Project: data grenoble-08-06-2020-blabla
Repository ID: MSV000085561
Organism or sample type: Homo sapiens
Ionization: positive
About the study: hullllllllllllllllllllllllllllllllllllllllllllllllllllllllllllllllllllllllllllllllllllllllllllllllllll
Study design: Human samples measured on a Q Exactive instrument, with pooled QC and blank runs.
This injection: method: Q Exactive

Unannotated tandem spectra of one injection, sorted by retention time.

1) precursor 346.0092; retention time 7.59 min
346.009 / 69; 302.019 / 81; 112.100 / 90; 86.032 / 268; 85.029 / 1000; 60.082 / 103

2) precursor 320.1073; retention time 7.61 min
320.108 / 104; 297.091 / 899; 297.037 / 49; 292.110 / 41; 279.080 / 94; 269.096 / 1000; 269.069 / 60; 253.065 / 86; 251.085 / 637; 235.055 / 155; 233.075 / 96; 227.049 / 75; 223.091 / 110; 209.039 / 60; 205.080 / 193

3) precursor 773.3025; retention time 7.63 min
773.302 / 1000; 755.290 / 31; 713.283 / 31; 667.280 / 18; 639.282 / 25; 597.270 / 98; 579.260 / 19; 537.247 / 44; 473.153 / 51; 465.229 / 21; 455.144 / 35; 413.135 / 45; 367.129 / 24; 339.133 / 59; 313.154 / 35; 311.139 / 457; 299.139 / 27; 297.123 / 216; 285.123 / 20; 283.144 / 24; 279.113 / 46; 269.128 / 29; 253.133 / 26; 251.118 / 36; 239.117 / 28; 238.110 / 60; 237.102 / 60; 227.118 / 34; 225.102 / 32; 209.107 / 83; 184.073 / 322; 125.000 / 68; 86.097 / 119; 60.082 / 22

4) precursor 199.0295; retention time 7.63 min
176.013 / 363; 158.003 / 459; 148.018 / 96; 146.961 / 50; 130.008 / 52; 128.951 / 57; 125.003 / 1000; 106.992 / 419; 100.076 / 42; 97.008 / 216; 78.998 / 101; 74.097 / 124

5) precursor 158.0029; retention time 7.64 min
148.018 / 139; 130.008 / 52; 125.003 / 1000; 120.024 / 47; 106.992 / 264; 97.008 / 426; 78.998 / 120

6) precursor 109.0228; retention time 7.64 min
109.023 / 59; 98.014 / 94; 96.010 / 49; 95.012 / 140; 87.005 / 392; 86.007 / 1000; 77.002 / 76; 74.998 / 47; 67.055 / 67

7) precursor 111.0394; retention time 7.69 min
106.015 / 60; 100.012 / 60; 99.014 / 112; 97.010 / 800; 96.010 / 98; 88.005 / 1000; 87.005 / 497; 79.000 / 46; 77.999 / 49

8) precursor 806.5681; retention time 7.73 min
806.566 / 679; 184.073 / 1000; 125.000 / 236; 86.097 / 417; 71.074 / 49; 60.082 / 91

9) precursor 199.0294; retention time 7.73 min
176.013 / 354; 158.154 / 62; 158.003 / 465; 148.018 / 95; 146.961 / 52; 130.008 / 45; 128.951 / 75; 125.003 / 1000; 106.992 / 430; 97.008 / 206; 78.998 / 87; 74.097 / 132

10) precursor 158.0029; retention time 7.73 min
148.018 / 120; 130.008 / 42; 125.003 / 1000; 120.024 / 45; 106.992 / 276; 102.092 / 231; 97.008 / 377; 78.998 / 127; 57.071 / 80

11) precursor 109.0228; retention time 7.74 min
109.022 / 46; 98.014 / 106; 95.012 / 154; 87.005 / 282; 86.007 / 1000; 77.002 / 81; 74.998 / 43; 67.055 / 72

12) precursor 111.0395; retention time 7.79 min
106.015 / 59; 99.014 / 158; 97.010 / 742; 96.010 / 92; 88.005 / 1000; 87.005 / 534

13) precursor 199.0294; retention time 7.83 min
176.013 / 369; 158.003 / 460; 148.018 / 93; 146.961 / 57; 130.008 / 55; 128.951 / 70; 125.003 / 1000; 106.992 / 434; 97.008 / 213; 78.998 / 116; 74.097 / 128

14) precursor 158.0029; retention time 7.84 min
148.018 / 142; 130.008 / 47; 125.003 / 1000; 120.024 / 44; 106.992 / 246; 97.008 / 404; 78.998 / 115

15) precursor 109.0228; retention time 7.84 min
109.023 / 54; 98.014 / 117; 96.010 / 45; 95.012 / 152; 87.005 / 318; 86.007 / 1000; 77.002 / 97; 74.998 / 54; 67.055 / 55

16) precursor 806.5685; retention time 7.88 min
806.567 / 785; 184.073 / 1000; 146.982 / 40; 125.000 / 253; 86.097 / 461; 71.074 / 55; 60.082 / 81

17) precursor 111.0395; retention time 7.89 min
106.015 / 80; 100.012 / 48; 99.014 / 188; 97.010 / 788; 96.010 / 86; 88.005 / 1000; 87.005 / 590; 83.061 / 41; 79.000 / 43; 77.999 / 54

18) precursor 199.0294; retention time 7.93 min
176.013 / 406; 158.003 / 494; 148.018 / 95; 146.961 / 67; 130.008 / 57; 128.951 / 79; 125.003 / 1000; 106.992 / 432; 97.008 / 219; 78.998 / 97; 74.097 / 132; 55.935 / 45

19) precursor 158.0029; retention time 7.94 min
148.018 / 142; 130.008 / 51; 125.003 / 1000; 120.024 / 50; 106.992 / 250; 97.008 / 411; 78.998 / 107

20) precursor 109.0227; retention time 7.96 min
109.022 / 52; 98.014 / 117; 96.010 / 58; 95.012 / 149; 87.005 / 390; 86.007 / 1000; 77.002 / 73; 74.998 / 61; 67.055 / 54

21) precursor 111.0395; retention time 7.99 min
106.015 / 60; 99.014 / 190; 97.010 / 797; 96.010 / 96; 88.005 / 1000; 87.005 / 764; 77.999 / 53

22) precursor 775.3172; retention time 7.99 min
775.315 / 649; 757.306 / 54; 475.170 / 96; 313.154 / 1000; 311.139 / 42; 299.139 / 169; 271.143 / 105; 241.133 / 208; 239.117 / 121; 226.110 / 51; 225.102 / 74; 184.073 / 82; 86.097 / 42

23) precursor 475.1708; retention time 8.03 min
475.171 / 833; 299.139 / 1000; 284.115 / 51; 271.144 / 193; 241.133 / 60; 239.118 / 48; 225.102 / 83; 212.131 / 68; 211.123 / 48

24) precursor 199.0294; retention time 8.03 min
176.013 / 345; 158.003 / 397; 148.018 / 97; 146.961 / 51; 130.008 / 51; 128.951 / 65; 125.003 / 1000; 106.992 / 452; 100.076 / 44; 97.008 / 223; 78.998 / 105; 74.097 / 139

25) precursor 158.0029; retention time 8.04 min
148.018 / 145; 130.008 / 51; 125.003 / 1000; 120.024 / 50; 106.992 / 240; 97.008 / 438; 78.998 / 127

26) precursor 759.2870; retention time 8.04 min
759.286 / 82; 297.123 / 76; 185.077 / 42; 184.073 / 1000; 125.000 / 246; 86.097 / 385; 71.074 / 41; 60.082 / 81

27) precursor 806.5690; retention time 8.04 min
806.567 / 640; 184.073 / 1000; 125.000 / 262; 86.097 / 416; 71.074 / 48; 60.082 / 94

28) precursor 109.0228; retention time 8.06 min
109.023 / 57; 98.014 / 116; 96.010 / 51; 95.012 / 164; 87.005 / 330; 86.007 / 1000; 77.999 / 43; 77.002 / 95; 74.998 / 52; 67.055 / 45

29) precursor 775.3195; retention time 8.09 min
775.315 / 745; 757.307 / 76; 475.170 / 126; 313.154 / 1000; 311.138 / 47; 299.139 / 165; 285.159 / 56; 271.144 / 70; 253.133 / 41; 241.133 / 273; 239.117 / 109; 226.109 / 52; 225.102 / 75; 211.122 / 47; 184.073 / 127; 86.097 / 54

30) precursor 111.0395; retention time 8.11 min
106.015 / 95; 100.012 / 50; 99.014 / 120; 97.010 / 812; 96.010 / 101; 88.005 / 1000; 87.005 / 664; 77.999 / 60

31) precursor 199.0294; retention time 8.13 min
176.013 / 386; 158.003 / 481; 148.018 / 106; 146.961 / 58; 130.008 / 55; 128.951 / 71; 125.003 / 1000; 106.992 / 443; 97.008 / 229; 78.998 / 107; 74.097 / 141; 55.935 / 40

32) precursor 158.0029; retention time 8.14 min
148.018 / 138; 130.008 / 50; 125.003 / 1000; 120.024 / 51; 106.992 / 250; 97.008 / 438; 78.998 / 132

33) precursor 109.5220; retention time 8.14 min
96.010 / 146; 87.005 / 1000; 86.007 / 60; 77.999 / 89

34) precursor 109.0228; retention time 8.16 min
109.023 / 55; 98.014 / 112; 96.010 / 48; 95.012 / 130; 87.005 / 390; 86.007 / 1000; 77.002 / 82; 67.055 / 42

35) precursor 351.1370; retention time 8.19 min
351.137 / 604; 248.110 / 1000; 233.087 / 129; 232.079 / 55; 218.063 / 62

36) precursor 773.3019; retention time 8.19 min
773.301 / 1000; 755.298 / 27; 639.282 / 53; 597.269 / 139; 537.249 / 66; 473.154 / 84; 465.230 / 25; 339.133 / 114; 330.158 / 21; 313.154 / 43; 311.138 / 352; 299.139 / 33; 297.123 / 209; 285.124 / 34; 283.144 / 22; 279.113 / 46; 269.128 / 27; 253.133 / 26; 252.126 / 24; 251.118 / 35; 241.133 / 21; 239.118 / 26; 238.109 / 49; 237.102 / 59; 227.116 / 31; 225.102 / 30; 209.107 / 58; 185.076 / 28; 184.073 / 497; 125.000 / 109; 86.097 / 176; 60.082 / 41

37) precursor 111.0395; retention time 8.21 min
106.015 / 65; 99.014 / 149; 97.010 / 873; 96.010 / 70; 89.002 / 42; 88.005 / 1000; 87.005 / 800; 77.999 / 54

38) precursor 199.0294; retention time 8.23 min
176.013 / 414; 158.961 / 42; 158.003 / 468; 148.018 / 95; 146.961 / 81; 130.008 / 57; 128.951 / 93; 125.003 / 1000; 106.992 / 423; 100.076 / 41; 97.008 / 226; 78.998 / 91; 74.097 / 136; 55.935 / 44

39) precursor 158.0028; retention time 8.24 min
148.018 / 148; 130.008 / 56; 125.003 / 1000; 120.024 / 50; 106.992 / 254; 97.008 / 414; 78.998 / 118

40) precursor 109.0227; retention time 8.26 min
109.023 / 51; 98.014 / 136; 96.010 / 43; 95.012 / 118; 87.005 / 346; 86.007 / 1000; 77.002 / 98
